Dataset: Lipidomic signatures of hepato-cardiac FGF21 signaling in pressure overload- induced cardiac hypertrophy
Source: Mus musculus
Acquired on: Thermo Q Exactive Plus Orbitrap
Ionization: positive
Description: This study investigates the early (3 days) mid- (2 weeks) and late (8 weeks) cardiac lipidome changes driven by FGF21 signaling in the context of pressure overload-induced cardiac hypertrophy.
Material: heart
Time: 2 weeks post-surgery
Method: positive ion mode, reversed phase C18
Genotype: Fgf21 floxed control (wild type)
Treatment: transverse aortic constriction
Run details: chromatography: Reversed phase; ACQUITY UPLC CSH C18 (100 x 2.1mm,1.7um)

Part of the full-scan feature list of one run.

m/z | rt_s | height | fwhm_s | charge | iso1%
1478.1482 | 517 | 2.4e5 | 7 | - | -
1490.1106 | 517 | 1.9e5 | 8 | 1 | 96
778.6053 | 517 | 1.7e5 | 10 | - | -
714.1666 | 517 | 1.4e5 | 9 | 3 | 123
797.5879 | 517 | 1.3e5 | 9 | - | -
652.7783 | 517 | 1.0e5 | 7 | - | -
458.4713 | 517 | 1.0e5 | 25 | - | -
665.5137 | 517 | 9.9e4 | 6 | - | -
182.1900 | 517 | 7.6e4 | 6 | - | -
605.5501 | 518 | 2.6e5 | 14 | - | -
816.5903 | 518 | 1.8e5 | 16 | - | -
367.3075 | 518 | 1.6e5 | 11 | - | -
337.2729 | 518 | 1.1e5 | 13 | - | -
230.2474 | 518 | 1.0e5 | 24 | - | -
290.2682 | 518 | 9.6e4 | 10 | - | -
226.1796 | 518 | 7.9e4 | 15 | - | -
224.1276 | 519 | 1.1e6 | 31 | - | -
841.5756 | 519 | 5.3e5 | 19 | - | -
837.5465 | 519 | 3.9e5 | 11 | - | -
239.1483 | 519 | 2.1e5 | 32 | - | -
238.2272 | 519 | 1.4e5 | 18 | - | -
173.2009 | 519 | 1.4e5 | 26 | - | -
152.0703 | 519 | 1.3e5 | 18 | - | -
873.5593 | 519 | 1.3e5 | 9 | - | -
313.2729 | 519 | 1.1e5 | 9 | - | -
808.5725 | 520 | 2.5e5 | 7 | - | -
856.5610 | 520 | 2.0e5 | 14 | - | -
791.5410 | 520 | 1.5e5 | 11 | - | -
572.4359 | 520 | 1.4e5 | 25 | - | -
758.5544 | 521 | 3.3e5 | 6 | 1 | 59
354.2842 | 521 | 2.9e5 | 22 | - | -
153.1384 | 521 | 2.2e5 | 16 | - | -
199.0746 | 521 | 2.1e5 | 16 | - | -
186.8511 | 521 | 1.7e5 | 14 | - | -
815.5627 | 521 | 1.7e5 | 7 | - | -
719.5792 | 521 | 1.4e5 | 11 | - | -
186.9712 | 521 | 8.5e4 | 6 | - | -
184.1805 | 522 | 2.0e5 | 31 | - | -
178.1223 | 522 | 1.4e5 | 24 | - | -
286.3097 | 522 | 9.9e4 | 19 | - | -
199.0721 | 522 | 9.1e4 | 12 | - | -
208.1328 | 522 | 7.3e4 | 8 | - | -
167.1539 | 523 | 1.5e6 | 7 | 1 | 17
171.1852 | 523 | 9.2e5 | 8 | - | -
368.4242 | 523 | 2.6e5 | 25 | - | -
730.5737 | 523 | 2.2e5 | 5 | - | -
346.3096 | 523 | 1.8e5 | 18 | - | -
514.5339 | 523 | 1.7e5 | 30 | - | -
195.1224 | 523 | 1.7e5 | 18 | - | -
747.5716 | 523 | 1.1e5 | 7 | - | -
486.3551 | 523 | 9.5e4 | 14 | - | -
186.9730 | 523 | 9.3e4 | 14 | - | -
199.1911 | 523 | 9.1e4 | 14 | - | -
186.9796 | 523 | 7.4e4 | 9 | - | -
840.5734 | 524 | 9.5e5 | 24 | - | -
848.6132 | 524 | 3.4e5 | 11 | - | -
718.5747 | 524 | 3.3e5 | 18 | - | -
1434.0859 | 524 | 2.6e5 | 10 | 1 | 61
334.3370 | 524 | 2.2e5 | 21 | - | -
842.5794 | 524 | 1.9e5 | 21 | - | -
419.3148 | 524 | 1.8e5 | 14 | - | -
176.1278 | 524 | 1.3e5 | 16 | - | -
717.5249 | 524 | 1.2e5 | 14 | - | -
171.1488 | 525 | 5.6e5 | 16 | 1 | 22
798.5395 | 525 | 4.1e5 | 18 | - | -
1492.1831 | 525 | 3.8e5 | 7 | 1 | 28
832.5839 | 525 | 1.4e5 | 11 | - | -
297.2417 | 525 | 8.8e4 | 16 | - | -
563.3905 | 526 | 3.5e5 | 9 | - | -
172.1886 | 526 | 1.5e5 | 23 | - | -
305.3024 | 526 | 1.3e5 | 22 | - | -
242.2836 | 526 | 1.1e5 | 22 | - | -
820.6435 | 526 | 1.1e5 | 6 | - | -
186.8488 | 526 | 9.9e4 | 12 | - | -
610.1832 | 527 | 4.9e5 | 8 | 1 | 58
779.6020 | 527 | 3.4e5 | 9 | 1 | 38
1491.1812 | 527 | 2.2e5 | 11 | - | -
818.5682 | 527 | 1.9e5 | 5 | 1 | 82
424.4867 | 527 | 1.8e5 | 37 | - | -
1457.1387 | 527 | 1.8e5 | 6 | 1 | 77
175.1227 | 527 | 1.4e5 | 24 | - | -
229.2269 | 527 | 1.0e5 | 8 | - | -
468.3887 | 527 | 8.3e4 | 9 | - | -
180.1015 | 527 | 6.7e4 | 10 | - | -
822.5999 | 528 | 1.8e6 | 11 | 1 | 43
758.6110 | 528 | 1.5e6 | 11 | 1 | 27
706.5750 | 528 | 6.3e5 | 15 | - | -
844.0782 | 528 | 4.6e5 | 13 | 2 | 83
240.2428 | 528 | 2.0e5 | 29 | - | -
1168.8308 | 528 | 1.9e5 | 6 | - | -
1482.0835 | 528 | 1.4e5 | 6 | - | -
478.2920 | 528 | 1.0e5 | 8 | - | -
165.0907 | 528 | 1.0e5 | 10 | - | -
199.1918 | 528 | 9.7e4 | 13 | - | -
190.2702 | 529 | 6.6e5 | 12 | - | -
190.2677 | 529 | 3.1e5 | 13 | - | -
799.5415 | 529 | 2.5e5 | 13 | - | -
837.5908 | 529 | 2.3e5 | 10 | - | -
274.2733 | 529 | 2.2e5 | 33 | - | -
658.5413 | 529 | 1.9e5 | 15 | 1 | 53
338.3409 | 529 | 1.9e5 | 29 | - | -
563.7242 | 529 | 1.5e5 | 11 | 3 | 82
877.6615 | 529 | 1.4e5 | 14 | - | -
283.1744 | 529 | 1.3e5 | 12 | - | -
156.1380 | 529 | 1.1e5 | 20 | - | -
863.5055 | 529 | 1.1e5 | 7 | - | -
761.1657 | 529 | 1.1e5 | 8 | - | -
512.4154 | 529 | 1.1e5 | 14 | - | -
318.1904 | 529 | 1.0e5 | 12 | - | -
153.0907 | 529 | 6.8e4 | 16 | - | -
563.0559 | 530 | 3.3e5 | 8 | 1 | 38
759.8942 | 530 | 3.0e5 | 18 | 1 | 74
864.5746 | 530 | 2.8e5 | 18 | - | -
845.0813 | 530 | 2.7e5 | 9 | - | -
861.7027 | 530 | 1.9e5 | 12 | - | -
760.2770 | 530 | 1.6e5 | 15 | - | -
1162.8559 | 530 | 1.3e5 | 7 | 2 | 89
840.5544 | 530 | 1.0e5 | 11 | - | -
798.5987 | 532 | 1.5e6 | 14 | 1 | 50
780.5874 | 532 | 9.0e5 | 15 | 1 | 43
707.5760 | 532 | 2.3e5 | 12 | - | -
745.5577 | 532 | 2.1e5 | 12 | - | -
1169.3342 | 532 | 1.9e5 | 10 | - | -
761.2777 | 532 | 1.9e5 | 17 | - | -
228.2317 | 532 | 1.8e5 | 16 | - | -
828.6123 | 532 | 1.7e5 | 12 | - | -
742.5403 | 532 | 1.4e5 | 10 | - | -
438.3781 | 532 | 1.4e5 | 27 | - | -
616.4629 | 532 | 1.2e5 | 10 | - | -
432.2796 | 532 | 9.0e4 | 8 | - | -
783.6357 | 533 | 1.6e6 | 15 | - | -
820.5846 | 533 | 1.5e6 | 12 | 1 | 50
771.5715 | 533 | 2.8e5 | 12 | 2 | 63
824.6063 | 533 | 2.4e5 | 16 | - | -
1490.1128 | 533 | 2.3e5 | 10 | 1 | 69
212.2117 | 533 | 2.2e5 | 32 | - | -
805.6236 | 533 | 1.8e5 | 17 | - | -
761.2642 | 534 | 2.5e5 | 14 | 1 | 54
362.3682 | 534 | 1.5e5 | 27 | - | -
169.0856 | 534 | 1.5e5 | 11 | - | -
526.2923 | 534 | 1.0e5 | 4 | - | -
227.1272 | 534 | 7.2e4 | 17 | - | -
538.5187 | 535 | 1.6e6 | 10 | 1 | 37
520.5081 | 535 | 1.2e6 | 8 | 1 | 40
818.6374 | 535 | 1.1e6 | 18 | 1 | 44
1487.1203 | 535 | 3.1e5 | 12 | 1 | 50
195.1224 | 535 | 1.7e5 | 10 | - | -
210.1961 | 535 | 1.5e5 | 25 | - | -
169.1696 | 536 | 9.7e5 | 10 | - | -
784.6392 | 536 | 7.7e5 | 16 | 1 | 28
804.6223 | 536 | 2.6e5 | 17 | - | -
836.5436 | 536 | 2.5e5 | 10 | - | -
636.4709 | 536 | 2.2e5 | 9 | - | -
162.0757 | 536 | 1.6e5 | 27 | - | -
862.6308 | 538 | 6.5e5 | 14 | 1 | 57
722.5269 | 538 | 1.9e5 | 7 | - | -
665.4587 | 538 | 1.5e5 | 8 | - | -
183.1013 | 538 | 1.4e5 | 12 | - | -
820.6190 | 540 | 1.6e6 | 10 | 1 | 55
788.5594 | 540 | 5.8e5 | 17 | - | -
756.5906 | 540 | 2.7e5 | 10 | - | -
194.0800 | 540 | 2.6e5 | 9 | - | -
196.2481 | 540 | 2.3e5 | 8 | - | -
708.5120 | 540 | 2.1e5 | 12 | - | -
681.4844 | 540 | 1.8e5 | 10 | - | -
194.0782 | 540 | 1.7e5 | 10 | - | -
158.1537 | 540 | 1.3e5 | 13 | - | -
194.2013 | 540 | 1.2e5 | 6 | - | -
194.1996 | 540 | 1.1e5 | 7 | - | -
759.5743 | 540 | 7.4e5 | 34 | - | -
750.5599 | 540 | 6.0e5 | 11 | 1 | 68
815.5365 | 540 | 5.2e5 | 29 | - | -
765.5771 | 540 | 2.6e5 | 6 | - | -
388.2531 | 540 | 1.2e5 | 23 | - | -
795.6072 | 541 | 1.7e6 | 12 | 1 | 25
833.5826 | 541 | 5.0e5 | 11 | - | -
732.5903 | 541 | 4.4e5 | 19 | 1 | 64
194.1172 | 541 | 3.1e5 | 31 | - | -
344.2270 | 541 | 1.5e5 | 23 | - | -
868.6518 | 543 | 1.2e6 | 24 | 1 | 56
893.6522 | 543 | 3.2e5 | 17 | - | -
371.3146 | 543 | 2.4e5 | 14 | - | -
809.8473 | 543 | 2.4e5 | 13 | - | -
653.5024 | 543 | 1.8e5 | 5 | - | -
200.4977 | 545 | 6.3e5 | 12 | - | -
202.7746 | 545 | 5.1e5 | 12 | - | -
202.7721 | 545 | 3.1e5 | 13 | - | -
163.0750 | 545 | 2.0e5 | 15 | - | -
200.3746 | 546 | 1.1e6 | 12 | - | -
200.3719 | 546 | 6.3e5 | 12 | - | -
200.4994 | 546 | 4.6e5 | 12 | - | -
200.5020 | 546 | 4.5e5 | 12 | - | -
652.4897 | 546 | 4.1e5 | 14 | - | -
908.6919 | 546 | 3.6e5 | 12 | - | -
808.5750 | 546 | 3.6e5 | 13 | - | -
200.6200 | 546 | 2.2e5 | 9 | - | -
793.2837 | 546 | 4.9e5 | 7 | - | -
811.3567 | 546 | 3.7e5 | 17 | - | -
200.4951 | 546 | 3.6e5 | 12 | - | -
791.5606 | 546 | 3.5e5 | 7 | - | -
200.6250 | 546 | 2.4e5 | 12 | - | -
651.4823 | 546 | 2.2e5 | 9 | - | -
200.6232 | 546 | 2.2e5 | 13 | - | -
865.6387 | 546 | 2.2e5 | 12 | - | -
199.6150 | 546 | 1.2e5 | 10 | - | -
779.5791 | 547 | 5.2e5 | 15 | - | -
791.8167 | 547 | 3.9e5 | 13 | - | -
744.5902 | 547 | 3.7e5 | 15 | - | -
652.5062 | 548 | 1.1e6 | 10 | 1 | 33
198.2632 | 548 | 5.6e5 | 12 | - | -
198.2608 | 548 | 3.2e5 | 12 | - | -
200.6206 | 548 | 2.0e5 | 4 | - | -
879.6351 | 549 | 5.7e5 | 17 | 1 | 51
907.6888 | 549 | 4.4e5 | 13 | - | -
778.5760 | 551 | 8.2e5 | 17 | - | -
205.8613 | 551 | 1.8e5 | 9 | - | -
758.5710 | 552 | 1.4e6 | 36 | - | -
846.6344 | 552 | 8.9e5 | 10 | 1 | 63
579.5341 | 552 | 3.1e5 | 12 | - | -
203.5338 | 552 | 1.5e5 | 6 | - | -
809.6536 | 553 | 1.8e6 | 9 | - | -
702.5440 | 553 | 4.6e5 | 8 | 1 | 39
1485.0669 | 553 | 2.9e5 | 5 | - | -
840.5715 | 553 | 2.2e5 | 11 | 1 | 48
205.8626 | 553 | 1.6e5 | 5 | - | -
199.6155 | 553 | 1.1e5 | 5 | - | -
776.5599 | 555 | 1.1e6 | 11 | - | -
777.5634 | 555 | 9.5e5 | 10 | - | -
814.5331 | 555 | 9.4e5 | 30 | - | -
738.5436 | 555 | 8.1e5 | 11 | 1 | 53
748.7264 | 555 | 3.5e5 | 7 | - | -
749.7321 | 555 | 2.8e5 | 7 | - | -
764.5230 | 555 | 2.4e5 | 10 | - | -
862.6302 | 557 | 1.1e6 | 16 | 1 | 61
833.5864 | 557 | 4.6e5 | 16 | - | -
747.7199 | 557 | 2.0e5 | 9 | - | -
862.6103 | 558 | 2.3e5 | 10 | - | -
708.5557 | 558 | 1.9e5 | 10 | - | -
874.5698 | 558 | 1.4e5 | 9 | - | -
896.6757 | 558 | 1.1e5 | 7 | - | -
804.5896 | 558 | 9.5e4 | 7 | - | -
327.0077 | 558 | 9.2e4 | 240 | - | -
859.5802 | 558 | 7.8e4 | 8 | - | -
402.2480 | 558 | 7.6e4 | 10 | - | -
171.1853 | 559 | 1.0e6 | 19 | - | -
858.5964 | 559 | 8.6e5 | 12 | 1 | 51
564.5345 | 559 | 8.1e5 | 9 | 1 | 40
658.5403 | 559 | 6.3e5 | 12 | 1 | 41
546.5239 | 559 | 5.0e5 | 9 | 1 | 38
832.5632 | 559 | 3.2e5 | 12 | - | -
746.5695 | 559 | 2.0e5 | 18 | 1 | 57
586.5226 | 559 | 1.4e5 | 7 | - | -
362.2167 | 559 | 7.6e4 | 13 | - | -
516.3315 | 559 | 6.9e4 | 16 | - | -
224.1277 | 561 | 1.2e6 | 12 | - | -
832.5819 | 561 | 9.0e5 | 16 | - | -
856.5804 | 561 | 2.2e5 | 11 | 1 | 56
848.5552 | 561 | 1.7e5 | 12 | - | -
892.6532 | 561 | 1.6e5 | 9 | - | -
195.1224 | 561 | 1.5e5 | 13 | - | -
238.2273 | 561 | 1.4e5 | 22 | - | -
870.5969 | 561 | 1.0e5 | 6 | - | -
369.4277 | 561 | 8.0e4 | 27 | - | -
502.3155 | 561 | 7.9e4 | 9 | - | -
614.4837 | 561 | 6.7e4 | 9 | - | -
756.5911 | 562 | 4.6e5 | 14 | 1 | 43
728.5603 | 562 | 3.4e5 | 10 | - | -
782.6075 | 562 | 2.9e5 | 10 | 1 | 52
796.6187 | 562 | 1.9e5 | 13 | - | -
374.3410 | 562 | 9.0e4 | 12 | - | -
198.1485 | 562 | 7.9e4 | 21 | - | -
813.5450 | 562 | 7.9e4 | 4 | - | -
158.0961 | 562 | 7.7e4 | 13 | - | -
352.3049 | 562 | 6.8e4 | 10 | - | -
169.1696 | 563 | 1.2e6 | 19 | - | -
764.5589 | 563 | 5.0e5 | 10 | 1 | 52
728.6039 | 563 | 1.8e5 | 10 | 1 | 56
772.5257 | 563 | 1.4e5 | 10 | 1 | 59
791.5429 | 563 | 1.2e5 | 5 | - | -
406.2791 | 563 | 7.4e4 | 5 | - | -
364.2322 | 563 | 7.1e4 | 10 | - | -
764.6165 | 563 | 7.0e4 | 8 | - | -
608.5246 | 564 | 1.5e5 | 9 | 1 | 46
362.2530 | 564 | 9.3e4 | 10 | - | -
747.6279 | 564 | 7.2e4 | 9 | - | -
750.5906 | 565 | 2.0e5 | 10 | - | -
729.5635 | 565 | 1.4e5 | 13 | - | -
222.1120 | 565 | 1.2e5 | 10 | - | -
857.6895 | 566 | 1.1e5 | 6 | - | -
903.6786 | 566 | 7.7e4 | 4 | - | -
171.1489 | 566 | 6.5e5 | 27 | - | -
476.3059 | 566 | 7.9e4 | 17 | - | -
840.5870 | 567 | 3.2e5 | 15 | 1 | 62
808.6196 | 567 | 2.3e5 | 13 | 1 | 44
212.2117 | 567 | 1.9e5 | 14 | - | -
355.2832 | 567 | 9.3e4 | 16 | - | -
866.5894 | 567 | 9.2e4 | 22 | - | -
1478.1128 | 567 | 8.9e4 | 14 | - | -
741.5247 | 567 | 8.6e4 | 8 | - | -
193.1222 | 567 | 7.9e4 | 231 | - | -
300.2010 | 568 | 1.6e5 | 34 | - | -
785.8757 | 568 | 1.6e5 | 16 | - | -
170.0961 | 568 | 1.2e5 | 13 | - | -
200.5895 | 568 | 8.1e4 | 6 | - | -
182.1901 | 568 | 7.3e4 | 14 | - | -
780.5555 | 569 | 9.6e5 | 11 | 1 | 42
846.6602 | 569 | 2.3e5 | 19 | - | -
168.1575 | 569 | 2.3e5 | 331 | - | -
728.5493 | 569 | 1.4e5 | 14 | - | -
785.8662 | 569 | 1.3e5 | 12 | - | -
783.5782 | 569 | 1.3e5 | 9 | - | -
186.1850 | 569 | 9.2e4 | 23 | - | -
237.1481 | 569 | 7.8e4 | 19 | - | -
392.2870 | 569 | 7.5e4 | 6 | - | -
577.4856 | 569 | 7.2e4 | 10 | - | -
199.6150 | 569 | 6.8e4 | 10 | - | -
183.0778 | 569 | 6.8e4 | 10 | - | -
196.7739 | 571 | 4.3e5 | 10 | - | -
844.6212 | 571 | 2.9e5 | 12 | 1 | 75
756.5555 | 571 | 2.3e5 | 13 | - | -
798.0913 | 571 | 2.0e5 | 10 | - | -
196.7712 | 571 | 1.9e5 | 10 | - | -
1201.3783 | 571 | 1.5e5 | 10 | 2 | 157
688.5259 | 571 | 1.4e5 | 9 | - | -
889.5257 | 571 | 1.3e5 | 17 | - | -
1207.8562 | 571 | 1.3e5 | 11 | 2 | 127
743.5405 | 571 | 1.0e5 | 16 | - | -
176.1278 | 571 | 9.0e4 | 26 | - | -
192.0637 | 571 | 7.4e4 | 8 | - | -
577.5187 | 572 | 2.5e5 | 17 | - | -
757.5552 | 572 | 2.3e5 | 9 | - | -
787.3175 | 572 | 2.0e5 | 9 | - | -
802.5706 | 572 | 2.0e5 | 14 | - | -
786.8397 | 572 | 1.8e5 | 8 | - | -
628.7824 | 572 | 1.6e5 | 12 | - | -
837.5444 | 572 | 1.4e5 | 16 | - | -
815.0597 | 572 | 1.3e5 | 9 | - | -
806.0745 | 572 | 1.3e5 | 12 | - | -
1472.0314 | 572 | 1.1e5 | 9 | - | -
551.3037 | 572 | 8.6e4 | 11 | - | -
732.6132 | 572 | 7.6e4 | 8 | - | -
584.4729 | 572 | 7.3e4 | 18 | - | -
684.5566 | 573 | 6.6e5 | 10 | 1 | 67
824.5560 | 573 | 5.1e5 | 17 | 1 | 49
152.0618 | 573 | 1.8e5 | 8 | - | -
578.5222 | 573 | 1.7e5 | 11 | - | -
1449.0441 | 573 | 1.3e5 | 8 | 1 | 78
756.5938 | 573 | 1.1e5 | 7 | - | -
192.0647 | 573 | 9.2e4 | 7 | - | -
807.5545 | 573 | 8.8e4 | 7 | - | -
204.1379 | 573 | 8.0e4 | 11 | - | -
742.5786 | 573 | 7.6e4 | 12 | - | -
778.5551 | 575 | 1.2e6 | 10 | 1 | 56
1342.9255 | 575 | 8.5e5 | 8 | 1 | 95
694.4950 | 575 | 5.7e5 | 9 | 1 | 48
327.0773 | 575 | 4.1e5 | 8 | 1 | 19
685.4346 | 575 | 3.3e5 | 10 | 1 | 51
1370.9566 | 575 | 3.0e5 | 8 | 1 | 103
607.3908 | 575 | 2.2e5 | 12 | - | -
1325.8992 | 575 | 1.6e5 | 8 | - | -
233.0357 | 575 | 1.4e5 | 9 | - | -
251.0463 | 575 | 1.3e5 | 10 | - | -
180.1380 | 575 | 1.3e5 | 61 | - | -
919.7098 | 575 | 1.2e5 | 8 | - | -
1384.9739 | 575 | 1.2e5 | 5 | 1 | 101
211.1325 | 575 | 8.1e4 | 22 | - | -
252.1589 | 575 | 7.7e4 | 8 | - | -
707.4916 | 576 | 1.4e6 | 10 | - | -
721.5066 | 576 | 1.4e6 | 10 | 1 | 37
792.6016 | 576 | 2.9e5 | 6 | - | -
740.5210 | 576 | 1.8e5 | 17 | - | -
348.3254 | 576 | 1.3e5 | 6 | - | -
706.4955 | 576 | 1.1e5 | 8 | - | -
327.2523 | 576 | 8.2e4 | 30 | - | -
540.4467 | 576 | 8.1e4 | 18 | - | -
844.6528 | 577 | 1.3e6 | 22 | 1 | 51
170.1730 | 577 | 2.3e5 | 23 | - | -
754.5681 | 577 | 1.6e5 | 21 | - | -
214.2274 | 577 | 1.4e5 | 16 | - | -
701.4103 | 577 | 8.1e4 | 4 | - | -
224.1277 | 578 | 1.3e6 | 17 | - | -
830.6368 | 578 | 3.0e5 | 21 | 1 | 51
629.1171 | 578 | 1.4e5 | 22 | 3 | 72
1430.9970 | 578 | 1.2e5 | 8 | 1 | 78
596.6089 | 578 | 1.0e5 | 9 | - | -
432.2948 | 578 | 9.0e4 | 11 | - | -
660.4900 | 578 | 8.9e4 | 25 | - | -
876.6592 | 578 | 8.8e4 | 5 | - | -
328.1959 | 578 | 8.5e4 | 30 | - | -
214.2526 | 578 | 7.3e4 | 5 | - | -
546.3998 | 578 | 7.0e4 | 27 | - | -
432.2376 | 579 | 1.1e5 | 22 | - | -
822.5979 | 579 | 1.0e5 | 13 | - | -
205.0857 | 579 | 7.7e4 | 11 | - | -
195.1223 | 580 | 1.7e5 | 18 | - | -
844.6363 | 580 | 1.6e5 | 17 | - | -
564.5349 | 580 | 1.3e5 | 10 | - | -
269.2105 | 580 | 7.3e4 | 21 | - | -
600.4685 | 580 | 6.7e4 | 25 | - | -
171.1853 | 581 | 9.2e5 | 14 | - | -
